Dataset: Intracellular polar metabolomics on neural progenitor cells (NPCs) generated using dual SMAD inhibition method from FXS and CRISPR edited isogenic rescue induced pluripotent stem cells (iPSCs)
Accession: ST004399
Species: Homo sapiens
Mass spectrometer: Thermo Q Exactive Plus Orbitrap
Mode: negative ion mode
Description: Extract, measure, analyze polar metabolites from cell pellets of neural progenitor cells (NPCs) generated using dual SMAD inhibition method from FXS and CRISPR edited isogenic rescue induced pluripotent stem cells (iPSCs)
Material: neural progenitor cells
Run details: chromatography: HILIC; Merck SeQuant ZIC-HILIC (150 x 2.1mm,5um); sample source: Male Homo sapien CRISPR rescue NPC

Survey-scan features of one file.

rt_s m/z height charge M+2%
815 125.023 3.1e6 - -
816 106.040 6.0e6 - -
816 107.035 4.0e6 - -
823 174.946 6.6e6 - -
823 294.881 9.6e5 - -
829 135.944 2.7e6 - -
832 134.046 9.6e6 - -
832 312.892 3.5e6 - -
833 94.979 1.8e7 - -
839 330.902 1.5e6 - -
839 390.869 8.7e5 - -
841 135.944 2.8e6 - -
842 234.914 5.0e6 - -
845 94.979 1.6e7 - -
854 134.046 9.6e6 - -
854 174.946 6.4e6 - -
854 252.924 4.4e6 - -
857 94.979 1.8e7 - -
860 134.046 9.4e6 - -
860 174.946 6.1e6 - -
861 135.944 3.2e6 - -
862 78.958 2.8e6 - -
864 94.979 1.8e7 - -
875 134.046 9.6e6 - -
875 161.045 6.0e6 - -
881 94.979 1.7e7 - -
886 134.046 9.0e6 - -
893 94.979 1.6e7 - -
893 135.944 3.2e6 - -
893 137.939 1.3e6 - -
894 94.979 1.6e7 - -
899 94.979 1.7e7 - -
899 174.946 5.4e6 - -
899 172.957 2.7e6 - -
900 134.046 9.5e6 - -
904 134.046 9.5e6 - -
904 161.045 6.3e6 - -
906 78.958 2.2e6 - -
907 172.957 2.8e6 - -
910 135.944 2.6e6 - -
917 161.045 5.9e6 - -
917 78.958 2.2e6 - -
922 94.979 1.6e7 - -
922 174.946 4.1e6 - -
922 78.958 2.1e6 - -
926 161.045 6.1e6 - -
931 94.992 1.4e6 - -
933 174.946 3.8e6 - -
944 134.046 9.8e6 - -
946 135.944 2.5e6 - -
948 94.979 1.7e7 - -
948 161.045 6.4e6 - -
965 94.979 1.6e7 - -
971 94.992 1.7e6 - -
973 161.045 5.7e6 - -
983 161.045 6.0e6 - -
